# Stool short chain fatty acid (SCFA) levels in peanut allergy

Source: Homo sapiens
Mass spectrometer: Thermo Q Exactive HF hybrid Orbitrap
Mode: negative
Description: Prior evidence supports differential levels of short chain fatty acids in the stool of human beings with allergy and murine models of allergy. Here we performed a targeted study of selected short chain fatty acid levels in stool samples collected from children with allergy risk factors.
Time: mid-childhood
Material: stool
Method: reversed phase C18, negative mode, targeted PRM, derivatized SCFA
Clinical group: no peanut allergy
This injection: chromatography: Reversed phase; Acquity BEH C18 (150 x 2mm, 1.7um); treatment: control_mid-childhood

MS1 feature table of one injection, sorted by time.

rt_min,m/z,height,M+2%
5.19,397.9722,1.6e4,-
5.19,221.9497,1.3e4,-
5.19,175.9410,7.5e3,-
5.19,349.0129,6.5e3,-
5.19,191.9309,6.3e3,-
5.19,265.9507,5.7e3,-
5.19,239.1286,5.4e3,-
5.20,237.8973,7.8e3,-
5.20,237.0351,5.9e3,-
5.20,278.8533,7.4e3,-
5.20,175.8865,6.9e3,-
5.20,212.7708,6.0e3,-
5.20,242.0797,5.5e3,-
5.21,237.9073,8.7e3,-
5.21,323.9006,6.0e3,-
5.21,155.8732,8.9e3,-
5.21,345.8643,7.4e3,-
5.21,320.8644,5.5e3,-
5.21,355.0495,9.8e3,-
5.21,262.8923,9.4e3,-
5.21,429.8598,6.9e3,-
5.21,172.8312,6.8e3,-
5.21,287.0885,6.1e3,-
5.22,174.8281,7.5e3,-
5.22,319.8876,7.4e3,-
5.22,252.8834,7.0e3,-
5.22,218.9882,6.7e3,-
5.22,276.8796,6.5e3,-
5.23,311.8750,7.4e3,-
5.23,272.0348,7.1e3,-
5.23,374.9067,6.9e3,-
5.23,375.8623,6.9e3,-
5.23,291.8746,6.8e3,-
5.23,289.9368,5.6e3,-
5.23,369.8611,6.9e3,-
5.23,182.8960,6.8e3,-
5.24,452.9231,6.3e3,-
5.24,228.9937,5.9e3,-
5.25,161.9127,7.8e3,-
5.25,330.8387,6.6e3,-
5.25,273.8846,5.6e3,-
5.25,236.8871,7.0e3,-
5.25,266.8547,6.3e3,-
5.25,334.9973,6.3e3,-
5.25,354.8354,5.4e3,-
5.26,170.9902,6.2e3,-
5.26,446.9061,7.2e3,-
5.26,220.8488,6.2e3,-
5.27,207.9846,1.2e4,-
5.27,248.9186,7.3e3,-
5.27,252.9946,7.2e3,-
5.27,341.9057,6.8e3,-
5.27,372.9032,6.5e3,-
5.27,276.9221,6.4e3,-
5.27,259.9096,6.3e3,-
5.27,291.0075,7.2e3,-
5.27,196.8523,6.0e3,-
5.27,355.8936,6.0e3,-
5.27,200.8895,5.8e3,-
5.28,443.8656,1.1e4,-
5.28,172.8312,7.7e3,-
5.28,204.9365,6.9e3,-
5.28,172.9571,6.0e3,-
5.28,249.9419,5.7e3,-
5.28,333.8982,9.9e3,-
5.28,253.9035,6.0e3,-
5.29,207.8773,1.2e4,-
5.29,283.9293,7.4e3,-
5.29,255.9509,6.0e3,-
5.29,179.9020,5.7e3,-
5.29,153.0159,5.7e3,-
5.29,351.9008,7.1e3,-
5.29,161.0447,6.6e3,-
5.29,174.8280,5.8e3,-
5.30,353.8566,9.1e3,-
5.30,249.9637,6.8e3,-
5.30,418.8461,7.0e3,-
5.30,182.9879,6.6e3,-
5.30,259.8823,6.3e3,-
5.30,359.8527,5.6e3,-
5.31,196.9464,1.1e4,-
5.31,154.8975,5.8e3,-
5.31,277.0942,1.6e4,-
5.31,324.8823,5.6e3,-
5.32,174.9963,8.2e3,-
5.32,209.9290,7.4e3,-
5.32,208.8396,6.9e3,-
5.32,278.8532,6.3e3,-
5.32,200.8803,6.3e3,-
5.32,369.8612,6.5e3,-
5.32,199.9357,5.4e3,-
5.33,242.8745,8.8e3,-
5.33,323.9006,6.0e3,-
5.33,232.9146,1.9e4,-
5.33,172.9572,7.8e3,-
5.33,179.8916,6.9e3,-
5.34,228.9026,6.7e3,-
5.34,387.8340,5.5e3,-
5.34,185.0060,8.4e3,-
5.35,271.0211,6.7e3,-
5.35,330.8388,5.5e3,-
5.35,383.8571,6.1e3,-
5.35,174.8281,7.4e3,-
5.35,272.9248,6.7e3,-
5.35,228.9936,5.9e3,-
5.36,268.1132,1.0e4,-
5.36,336.8909,7.3e3,-
5.36,276.8795,5.9e3,-
5.36,327.8594,5.8e3,-
5.36,172.8312,8.5e3,-
5.36,265.9507,8.2e3,-
5.37,208.8396,7.2e3,-
5.37,237.0352,6.6e3,-
5.37,199.9357,5.8e3,-
5.37,186.9817,6.1e3,-
5.37,393.8497,5.9e3,-
5.37,429.8599,5.8e3,-
5.37,169.0498,5.7e3,-
5.38,222.8989,5.5e3,-
5.38,353.8567,7.7e3,-
5.38,266.9239,6.3e3,-
5.38,168.9802,5.7e3,-
5.39,191.0191,7.5e3,-
5.39,240.8706,7.1e3,-
5.39,265.0942,6.7e3,-
5.39,317.8304,5.8e3,-
5.39,309.9135,5.7e3,-
5.40,290.0532,1.0e4,-
5.40,358.8103,5.7e3,-
5.40,237.8973,7.4e3,-
5.41,264.9344,9.7e3,-
5.41,166.8937,6.3e3,-
5.41,209.0662,6.2e3,-
5.41,392.8465,8.8e3,-
5.41,341.9057,6.7e3,-
5.41,288.9365,6.5e3,-
5.41,252.8832,6.3e3,-
5.41,171.0267,5.7e3,-
5.41,193.8150,5.6e3,-
5.42,353.8563,9.3e3,-
5.42,326.9037,8.7e3,-
5.42,257.8567,7.1e3,-
5.42,362.9412,5.7e3,-
5.42,161.9127,5.5e3,-
5.42,191.0188,6.7e3,-
5.42,308.9162,6.3e3,-
5.42,256.8220,5.4e3,-
5.43,185.0271,7.9e3,-
5.43,240.9026,6.6e3,-
5.43,368.8898,6.5e3,-
5.43,287.0885,7.3e3,-
5.43,204.9365,6.4e3,-
5.43,200.8895,6.3e3,-
5.43,154.0136,6.1e3,-
5.43,218.8669,6.0e3,-
5.44,259.9338,8.6e3,-
5.44,185.0812,6.3e3,-
5.44,172.8312,6.3e3,-
5.45,191.9300,6.5e3,-
5.45,346.8019,6.1e3,-
5.45,323.9006,5.6e3,-
5.46,307.9164,9.1e3,-
5.46,225.0708,1.6e4,-
5.46,260.0444,6.2e3,-
5.46,161.9127,5.6e3,-
5.47,259.0361,1.4e4,-
5.47,276.9916,8.4e3,-
5.47,174.9979,7.8e3,-
5.47,250.9948,6.4e3,-
5.47,171.0192,5.9e3,-
5.47,178.9930,5.6e3,-
5.47,370.8865,6.2e3,-
5.47,318.8749,5.7e3,-
5.48,287.0634,7.7e3,-
5.48,207.0117,7.4e3,-
5.48,272.9248,5.4e3,-
5.48,257.8566,6.1e3,-
5.49,207.9838,1.2e4,-
5.49,191.0190,6.6e3,-
5.49,159.8859,6.5e3,-
5.49,289.0117,6.3e3,-
5.49,301.9343,5.8e3,-
5.49,195.9271,5.8e3,-
5.49,232.9146,2.3e4,-
5.49,372.9035,7.1e3,-
5.49,492.8058,6.8e3,-
5.49,259.9095,6.3e3,-
5.50,353.8567,9.0e3,-
5.50,294.1097,8.3e3,-
5.50,251.0147,7.6e3,-
5.50,258.8189,6.2e3,-
5.50,203.0132,6.2e3,-
5.50,306.9034,5.5e3,-
5.50,308.9979,1.5e4,-
5.50,154.0136,7.5e3,-
5.50,168.9909,6.1e3,-
5.50,161.9248,6.0e3,-
5.51,248.8998,6.6e3,-
5.51,283.9293,6.2e3,-
5.51,227.9011,6.1e3,-
5.51,249.9418,6.1e3,-
5.51,252.9951,5.6e3,-
5.51,185.0812,5.5e3,-
5.51,287.0927,7.2e3,-
5.51,243.9261,6.8e3,-
5.51,182.8960,5.8e3,-
5.51,174.8281,5.6e3,-
5.52,173.0811,1.8e4,-
5.52,219.0082,7.7e3,-
5.52,191.0190,6.2e3,-
5.52,218.0148,1.5e4,-
5.52,351.9008,7.9e3,-
5.52,207.0082,7.7e3,-
5.52,161.0022,6.1e3,-
5.52,316.8489,6.0e3,-
5.52,165.0548,5.9e3,-
5.52,187.0969,5.8e3,-
5.53,304.9064,8.5e3,-
5.53,182.0450,7.9e3,-
5.53,311.8749,5.9e3,-
5.53,172.9572,5.8e3,-
5.53,353.8566,7.7e3,-
5.54,291.8746,6.1e3,-
5.54,354.8354,5.6e3,-
5.54,160.9819,6.4e3,-
5.54,253.8267,6.0e3,-
5.54,276.9321,2.2e4,-
5.54,302.9910,7.4e3,-
5.54,330.8388,6.7e3,-
5.54,164.8353,6.5e3,-
5.54,211.0030,5.9e3,-
5.54,250.9948,5.9e3,-
5.54,206.8426,5.7e3,-
5.55,181.0378,1.1e4,-
5.55,200.8894,6.3e3,-
5.55,227.9979,6.0e3,-
5.55,199.9357,5.9e3,-
5.55,278.9300,1.4e4,-
5.55,248.0288,1.0e4,-
5.55,237.9073,7.4e3,-
5.56,179.9969,6.7e3,-
5.56,236.7587,6.3e3,-
5.56,168.9909,5.8e3,-
5.56,166.9425,7.5e3,-
5.56,210.9831,6.2e3,-
5.56,240.8705,5.6e3,-
5.56,174.8280,5.6e3,-
5.57,318.8749,7.6e3,-
5.57,308.9162,6.9e3,-
5.57,169.0495,6.5e3,-
5.57,191.0190,6.5e3,-
5.57,229.9008,5.6e3,-
5.57,186.8920,5.6e3,-
5.57,154.8975,6.7e3,-
5.58,252.0625,1.6e4,-
5.58,159.8859,7.2e3,-
5.58,263.8494,5.6e3,-
5.59,240.9106,8.3e3,-
5.61,153.0159,6.8e3,-
5.61,313.0317,6.1e3,-
5.61,256.8894,5.8e3,-
5.61,179.8915,6.5e3,-
5.61,253.0103,5.8e3,-
5.61,341.0042,5.4e3,-
5.61,368.8898,5.4e3,-
5.61,248.9990,5.4e3,-
5.61,372.9032,6.3e3,-
5.61,327.8593,6.3e3,-
5.61,259.9096,6.3e3,-
5.62,222.8989,7.1e3,-
5.62,211.0029,6.2e3,-
5.62,258.8190,5.6e3,-
5.62,217.0126,8.4e3,-
5.62,179.9020,6.2e3,-
5.63,302.9910,6.9e3,-
5.63,168.9802,5.8e3,-
5.63,268.0940,1.6e4,-
5.63,353.8574,7.5e3,-
5.64,317.8304,5.7e3,-
5.64,294.9859,5.6e3,-
5.65,185.0812,5.8e3,-
5.66,308.9163,7.2e3,-
5.66,175.8252,6.5e3,-
5.66,204.9925,6.4e3,-
5.66,174.9288,6.3e3,-
5.66,240.8705,6.1e3,-
5.66,204.9364,5.7e3,-
5.67,264.9094,6.9e3,-
5.67,175.8865,5.7e3,-
5.67,369.9057,7.7e3,-
5.67,182.9766,6.4e3,-
5.67,182.9880,5.6e3,-
5.68,160.9819,6.3e3,-
5.68,369.8610,5.8e3,-
5.68,348.8591,5.4e3,-
5.68,235.8596,1.8e4,-
5.68,180.9228,1.6e4,-
5.68,353.8557,9.2e3,-
5.68,214.0482,7.9e3,-
5.68,187.0969,6.0e3,-
5.69,178.9930,7.1e3,-
5.69,291.8746,5.9e3,-
5.69,236.7587,1.5e4,-
5.69,228.9027,6.8e3,-
5.70,249.9637,8.8e3,-
5.70,492.8060,7.7e3,-
5.70,216.8714,7.4e3,-
5.70,182.8961,7.0e3,-
5.70,374.9068,1.2e4,-
5.70,269.0055,9.4e3,-
5.70,197.9395,8.3e3,-
5.70,236.0013,7.7e3,-
5.71,198.9220,1.2e4,-
5.71,150.9978,8.7e3,-
5.71,170.8700,7.9e3,-
5.72,180.9228,2.1e4,-
5.72,243.9468,1.4e4,-
5.72,240.9284,1.3e4,-
5.72,227.9665,1.2e4,-
5.72,166.9425,7.8e3,-
5.72,300.9965,2.6e4,-
5.72,288.9724,2.5e4,-
5.72,273.0921,1.3e4,-
5.72,196.3429,1.2e4,-
5.72,272.8989,1.0e4,-
5.72,286.9961,1.0e4,-
5.72,174.9144,8.6e3,-
5.73,181.0803,1.9e4,-
5.73,333.9667,1.9e4,-
5.73,294.9535,1.8e4,-
5.73,236.0466,1.6e4,-
5.73,451.0752,1.4e4,-
5.73,222.9833,1.2e4,-
5.73,173.9438,7.0e3,-
5.73,153.0629,2.0e4,-
5.73,187.0064,1.6e4,-
5.73,336.8589,1.5e4,-
5.73,159.9810,1.1e4,-
5.74,228.9084,1.9e4,-
5.74,179.0646,1.7e4,-
5.74,477.9735,1.3e4,-
5.74,271.0211,1.3e4,-
5.74,174.9964,1.2e4,-
5.74,251.0147,1.2e4,-
5.74,290.9912,1.1e4,-
5.74,430.1142,2.4e4,-
5.74,190.9469,2.3e4,-
5.74,305.9936,1.9e4,-
5.74,328.9510,1.9e4,-
5.74,340.0030,1.2e4,-
5.74,287.9126,1.2e4,-
5.74,308.9980,1.1e4,-
5.74,176.8166,2.5e4,-
5.74,452.0669,2.2e4,-
5.74,261.0687,1.7e4,-
5.74,291.9513,1.3e4,-
5.74,197.8114,1.1e4,-
5.75,173.0223,2.1e4,-
5.75,234.0430,1.9e4,-
5.75,285.0922,1.7e4,-
5.75,297.9777,1.4e4,-
5.75,294.9699,2.2e4,-
5.75,225.0072,1.7e4,-
5.75,150.0187,1.5e4,-
5.75,426.1019,1.3e4,-
5.75,271.0133,9.7e3,-
5.75,433.8715,9.6e3,-
5.75,164.8352,8.2e3,-
5.76,289.0239,1.8e4,-
5.76,305.0031,1.5e4,-
5.76,231.0308,1.3e4,-
5.76,399.9573,1.3e4,-
5.76,240.9285,1.2e4,-
5.76,178.0615,1.2e4,-
5.76,171.9460,8.1e3,-
5.76,410.9894,1.8e4,-
5.76,232.9909,1.4e4,-
5.76,250.1449,1.2e4,-
5.77,320.9189,2.2e4,-
5.77,187.0063,2.0e4,-
5.77,292.0247,1.8e4,-
5.77,425.0987,1.8e4,-
5.77,292.0341,1.3e4,-
5.77,201.9056,1.3e4,-
5.77,329.1032,1.3e4,-
5.77,293.9536,1.3e4,-
5.77,235.0032,1.3e4,-
5.77,221.9025,1.2e4,-
5.77,355.8621,1.1e4,-
5.77,217.0128,1.1e4,-
5.77,203.0131,1.0e4,-
5.77,159.0654,9.2e3,-
5.77,200.1647,1.1e4,-
5.77,170.8700,1.0e4,-
5.78,291.9558,2.1e4,-
5.78,251.8221,1.2e4,-
5.78,379.8211,9.9e3,-
5.78,294.9430,1.4e4,-
5.78,216.0128,1.3e4,-
5.78,203.3272,1.3e4,-
